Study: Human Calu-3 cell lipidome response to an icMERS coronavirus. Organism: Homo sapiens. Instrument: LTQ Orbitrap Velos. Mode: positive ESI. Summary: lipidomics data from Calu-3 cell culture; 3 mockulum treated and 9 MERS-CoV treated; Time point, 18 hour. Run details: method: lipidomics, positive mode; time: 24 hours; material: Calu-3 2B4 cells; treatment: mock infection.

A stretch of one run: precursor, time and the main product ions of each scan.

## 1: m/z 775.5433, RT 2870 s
184.073 <100>, 185.077 <10>, 339.290 <16>

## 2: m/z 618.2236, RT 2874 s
240.142 <8>, 269.262 <6>, 335.337 <6>, 344.989 <5>, 361.360 <6>, 389.225 <5>, 449.543 <4>, 477.411 <7>, 496.530 <6>, 499.553 <6>, 500.465 <4>, 528.945 <7>, 543.242 <5>, 544.493 <4>, 555.610 <5>, 556.559 <5>, 557.747 <21>, 558.627 <7>, 559.572 <17>, 560.770 <11>, 561.656 <6>, 573.580 <4>, 581.690 <9>, 582.817 <14>, 590.721 <4>, 599.646 <100>, 600.639 <63>, 601.579 <20>, 606.286 <8>, 610.093 <9>

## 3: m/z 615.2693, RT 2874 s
239.196 <32>, 240.216 <9>, 241.245 <9>, 327.343 <24>, 328.367 <32>, 329.407 <4>, 340.022 <7>, 341.050 <5>, 342.017 <17>, 596.811 <6>, 598.165 <100>

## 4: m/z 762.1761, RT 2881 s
184.038 <19>, 623.182 <5>, 655.129 <22>, 711.228 <5>, 727.160 <23>, 743.684 <9>, 745.084 <100>, 745.819 <5>

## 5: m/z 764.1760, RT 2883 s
183.976 <11>, 625.085 <5>, 656.484 <8>, 657.184 <18>, 713.297 <6>, 729.142 <28>, 746.341 <33>, 747.219 <100>

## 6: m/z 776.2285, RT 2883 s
146.982 <65>, 184.073 <49>, 285.241 <8>, 489.239 <5>, 571.472 <17>, 572.475 <9>, 593.452 <100>, 594.456 <49>, 717.443 <15>, 718.448 <10>

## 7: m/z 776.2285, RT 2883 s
281.074 <5>, 355.089 <5>, 356.106 <5>, 371.134 <7>, 372.161 <7>, 429.136 <6>, 430.158 <7>, 445.194 <5>, 446.157 <6>, 503.183 <8>, 504.209 <16>, 593.576 <16>, 594.552 <9>, 717.560 <100>, 718.554 <46>, 741.646 <6>, 742.273 <27>

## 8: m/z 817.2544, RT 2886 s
184.089 <32>, 219.105 <20>, 236.033 <11>, 342.403 <5>, 385.412 <10>, 425.266 <5>, 460.332 <5>, 477.464 <6>, 490.227 <5>, 491.331 <4>, 524.922 <4>, 547.738 <5>, 576.379 <6>, 594.922 <9>, 598.469 <8>, 632.675 <6>, 633.503 <9>, 634.568 <7>, 657.576 <5>, 676.694 <9>, 688.434 <12>, 701.686 <6>, 702.674 <7>, 743.532 <5>, 744.507 <9>, 755.381 <13>, 757.761 <16>, 758.672 <7>, 759.590 <12>, 772.943 <6>, 785.848 <5>, 791.284 <4>, 798.841 <13>, 799.705 <100>, 800.748 <44>, 802.544 <6>

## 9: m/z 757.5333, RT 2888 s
155.010 <7>, 184.073 <100>, 185.077 <34>, 186.077 <25>, 339.289 <9>

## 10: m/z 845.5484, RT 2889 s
98.984 <6>, 119.153 <5>, 120.966 <7>, 184.073 <35>, 189.165 <6>, 195.004 <8>, 203.176 <5>, 204.035 <5>, 227.876 <5>, 261.036 <7>, 267.905 <4>, 269.225 <17>, 283.018 <12>, 287.236 <17>, 341.303 <20>, 375.088 <5>, 385.272 <10>, 389.895 <5>, 402.867 <5>, 407.255 <10>, 457.167 <4>, 461.271 <6>, 487.219 <10>, 505.231 <100>, 557.297 <4>, 565.400 <6>, 585.527 <9>, 673.512 <5>, 818.883 <5>

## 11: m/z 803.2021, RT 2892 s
184.006 <93>, 185.027 <8>, 203.118 <6>, 204.168 <5>, 219.067 <85>, 220.074 <76>, 221.198 <13>, 462.387 <7>, 463.291 <11>, 465.238 <8>, 491.293 <5>, 505.325 <6>, 508.356 <9>, 518.394 <5>, 521.705 <6>, 522.534 <9>, 523.428 <6>, 536.394 <5>, 574.192 <6>, 603.760 <7>, 604.721 <19>, 617.634 <6>, 619.651 <11>, 620.586 <7>, 679.396 <5>, 728.596 <6>, 742.885 <16>, 743.651 <100>, 744.733 <37>, 745.658 <7>, 750.721 <5>, 767.630 <11>, 780.787 <5>, 784.642 <80>, 785.645 <69>, 786.538 <42>

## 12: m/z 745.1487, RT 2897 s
183.995 <100>, 221.162 <8>, 406.297 <61>, 407.433 <14>, 490.286 <5>, 535.150 <11>, 543.614 <4>, 565.114 <11>, 603.643 <7>, 604.682 <13>, 609.122 <7>, 623.120 <53>, 639.042 <9>, 641.160 <4>, 647.604 <10>, 654.492 <10>, 655.166 <100>, 657.783 <6>, 684.790 <9>, 685.603 <31>, 686.577 <12>, 687.717 <12>, 697.151 <11>, 702.524 <5>, 709.680 <8>, 711.121 <48>, 726.579 <45>, 727.277 <83>, 727.925 <24>, 728.861 <5>

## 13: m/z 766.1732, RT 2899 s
184.007 <8>, 625.609 <22>, 658.303 <5>, 659.168 <14>, 707.547 <6>, 731.061 <23>, 747.482 <9>, 749.040 <100>, 749.725 <5>

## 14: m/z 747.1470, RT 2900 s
184.001 <100>, 185.001 <5>, 390.299 <5>, 408.285 <17>, 409.312 <6>, 606.673 <4>, 625.137 <11>, 656.520 <5>, 657.172 <16>, 687.595 <6>, 713.044 <12>, 728.843 <33>, 729.701 <28>

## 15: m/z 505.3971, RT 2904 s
123.129 <5>, 221.053 <5>, 250.299 <4>, 281.050 <7>, 282.158 <5>, 283.201 <15>, 407.418 <9>, 417.326 <10>, 445.492 <9>, 447.472 <16>, 449.413 <5>, 450.202 <5>, 459.389 <10>, 469.519 <11>, 486.587 <17>, 487.487 <100>, 488.428 <23>, 489.229 <10>, 497.057 <18>

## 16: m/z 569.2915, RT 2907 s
401.106 <18>, 457.168 <100>, 513.230 <15>

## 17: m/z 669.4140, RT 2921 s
117.155 <7>, 194.995 <7>, 213.937 <7>, 344.977 <15>, 352.376 <7>, 443.176 <16>, 443.331 <7>, 499.238 <100>, 536.900 <7>, 555.298 <20>, 652.917 <14>

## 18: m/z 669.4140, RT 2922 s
223.173 <7>, 263.061 <6>, 283.262 <12>, 294.698 <7>, 311.383 <12>, 339.410 <8>, 340.137 <10>, 356.140 <6>, 357.422 <9>, 377.368 <5>, 383.191 <6>, 469.538 <6>, 479.361 <8>, 545.656 <14>, 557.538 <10>, 563.299 <11>, 565.222 <10>, 567.630 <10>, 570.537 <12>, 575.784 <7>, 582.643 <6>, 593.442 <9>, 609.644 <13>, 610.756 <11>, 611.518 <100>, 612.512 <8>, 623.614 <7>, 625.603 <6>, 633.484 <8>, 637.359 <9>, 641.637 <6>, 650.082 <8>, 650.776 <33>, 651.506 <99>, 652.423 <23>, 657.427 <11>

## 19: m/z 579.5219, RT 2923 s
121.022 <5>, 123.001 <10>, 123.965 <4>, 125.052 <5>, 134.988 <12>, 137.068 <10>, 138.041 <5>, 149.061 <9>, 150.008 <5>, 151.043 <8>, 152.094 <5>, 163.080 <5>, 165.073 <7>, 166.085 <5>, 221.104 <7>, 222.149 <4>, 239.171 <49>, 240.161 <46>, 247.151 <19>, 248.174 <19>, 265.173 <97>, 266.187 <100>, 267.255 <12>, 304.273 <4>, 321.282 <28>, 322.242 <42>, 323.231 <5>, 503.543 <5>, 504.523 <21>, 505.553 <7>, 522.510 <4>, 561.482 <9>

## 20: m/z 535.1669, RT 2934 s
109.101 <100>, 126.828 <79>, 133.086 <85>, 164.210 <71>, 178.082 <71>, 280.743 <73>, 355.178 <72>, 356.333 <93>, 360.887 <60>, 470.406 <71>

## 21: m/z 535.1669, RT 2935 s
348.330 <4>, 463.500 <5>, 475.505 <6>, 477.490 <6>, 479.442 <4>, 499.567 <9>, 503.326 <5>, 516.654 <35>, 517.432 <100>, 518.337 <23>

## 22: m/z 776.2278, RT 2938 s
184.032 <17>, 223.096 <8>, 281.030 <31>, 297.062 <18>, 299.079 <7>, 340.959 <9>, 355.135 <38>, 371.118 <51>, 385.370 <5>, 389.069 <10>, 390.338 <6>, 392.393 <13>, 429.157 <51>, 445.135 <46>, 503.148 <77>, 519.244 <38>, 577.699 <6>, 590.710 <5>, 591.731 <13>, 593.408 <13>, 635.576 <12>, 716.708 <5>, 717.617 <34>, 739.533 <9>, 740.633 <29>, 741.251 <100>, 757.673 <10>, 758.752 <15>

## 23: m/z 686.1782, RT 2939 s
184.070 <16>, 431.161 <15>, 586.781 <12>, 626.625 <26>, 627.636 <33>, 628.586 <6>, 651.333 <57>, 667.634 <13>, 668.970 <100>, 669.781 <12>

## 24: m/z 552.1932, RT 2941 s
313.197 <100>, 465.125 <6>, 493.454 <8>, 495.468 <10>, 497.460 <11>, 504.043 <24>, 511.250 <5>, 518.294 <7>, 534.735 <29>, 535.666 <75>, 536.353 <53>, 544.459 <4>

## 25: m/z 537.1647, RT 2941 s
264.252 <12>, 282.166 <8>, 313.343 <8>, 504.074 <12>, 506.608 <11>, 507.562 <8>, 518.623 <83>, 519.513 <100>, 520.310 <21>

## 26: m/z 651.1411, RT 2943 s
147.065 <41>, 149.045 <90>, 167.055 <9>, 184.073 <4>, 207.032 <15>, 221.084 <100>, 225.043 <30>, 239.095 <25>, 266.999 <15>, 281.050 <22>, 285.009 <20>, 299.061 <13>, 324.986 <5>, 341.017 <30>, 355.069 <10>, 359.028 <19>, 400.984 <68>, 418.994 <17>, 458.972 <4>, 475.002 <9>

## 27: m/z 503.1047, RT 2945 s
147.065 <45>, 149.045 <100>, 167.055 <10>, 221.084 <30>, 239.095 <6>, 264.268 <9>, 281.051 <99>, 299.061 <58>, 326.965 <43>, 341.017 <28>, 344.976 <42>, 359.028 <16>, 415.036 <62>

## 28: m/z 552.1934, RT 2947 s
270.251 <10>, 271.330 <12>, 272.314 <5>, 463.088 <5>, 463.919 <6>, 491.520 <6>, 492.587 <5>, 494.600 <4>, 495.468 <5>, 496.413 <8>, 503.234 <13>, 516.547 <5>, 517.285 <12>, 524.395 <4>, 533.585 <21>, 534.748 <64>, 535.384 <100>

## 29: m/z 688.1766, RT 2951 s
95.085 <5>, 121.101 <6>, 146.981 <11>, 184.073 <100>, 237.222 <4>, 547.471 <17>

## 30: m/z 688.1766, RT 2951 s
184.009 <8>, 547.533 <100>, 628.516 <26>, 629.480 <7>, 670.838 <5>

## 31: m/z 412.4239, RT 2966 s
217.057 <5>, 301.210 <20>, 352.392 <10>, 354.286 <5>, 370.285 <5>, 394.392 <100>, 395.406 <26>

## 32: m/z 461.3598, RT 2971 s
85.068 <32>, 99.048 <35>, 113.008 <9>, 141.053 <70>, 148.968 <14>, 155.061 <64>, 289.108 <100>, 303.124 <93>, 307.184 <32>, 321.212 <22>, 443.377 <6>

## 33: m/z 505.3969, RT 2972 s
109.101 <95>, 166.880 <82>, 170.076 <83>, 264.219 <79>, 290.291 <79>, 311.279 <92>, 319.844 <84>, 422.833 <100>, 476.458 <75>, 489.912 <69>

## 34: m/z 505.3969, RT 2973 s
221.238 <5>, 222.118 <4>, 281.077 <15>, 283.118 <12>, 343.090 <5>, 417.234 <5>, 418.155 <6>, 429.451 <4>, 443.457 <6>, 447.544 <10>, 459.521 <10>, 463.536 <5>, 469.470 <6>, 486.672 <16>, 487.531 <100>, 488.519 <31>, 492.045 <4>, 496.787 <17>, 497.488 <4>

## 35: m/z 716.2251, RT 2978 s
149.045 <9>, 184.073 <13>, 221.084 <5>, 223.063 <15>, 225.042 <6>, 237.079 <59>, 266.999 <14>, 281.051 <26>, 285.009 <19>, 299.061 <15>, 341.017 <49>, 355.069 <100>, 359.028 <27>, 371.100 <6>, 429.088 <16>

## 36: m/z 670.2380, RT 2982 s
355.044 <71>, 371.067 <20>, 445.098 <11>, 577.058 <9>, 591.902 <6>, 593.104 <100>

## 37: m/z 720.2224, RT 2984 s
184.073 <100>, 185.077 <17>

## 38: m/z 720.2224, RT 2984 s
184.056 <100>, 185.033 <20>, 299.063 <4>, 355.227 <5>, 357.214 <16>, 358.217 <6>, 359.211 <7>, 372.242 <5>, 373.162 <16>, 374.164 <6>, 375.200 <7>, 429.172 <7>, 430.167 <12>, 431.169 <50>, 432.159 <30>, 433.135 <42>, 446.447 <7>, 447.251 <20>, 448.186 <14>, 449.178 <20>, 523.259 <4>, 655.078 <13>, 669.207 <5>, 670.466 <19>, 671.251 <71>, 685.226 <54>

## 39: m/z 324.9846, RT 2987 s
137.080 <5>, 167.094 <5>, 179.219 <6>, 191.118 <5>, 193.032 <6>, 197.184 <4>, 227.143 <5>, 233.172 <6>, 240.932 <5>, 247.193 <5>, 251.229 <13>, 265.058 <29>, 267.222 <13>, 269.177 <7>, 279.148 <10>, 283.194 <12>, 289.293 <17>, 306.345 <23>, 307.261 <100>, 308.214 <10>

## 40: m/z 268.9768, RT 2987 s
83.082 <5>, 109.069 <4>, 123.107 <5>, 137.078 <8>, 177.157 <4>, 187.015 <10>, 198.198 <4>, 209.086 <6>, 209.941 <4>, 211.035 <5>, 223.281 <9>, 233.230 <37>, 234.297 <10>, 251.207 <100>, 252.197 <24>
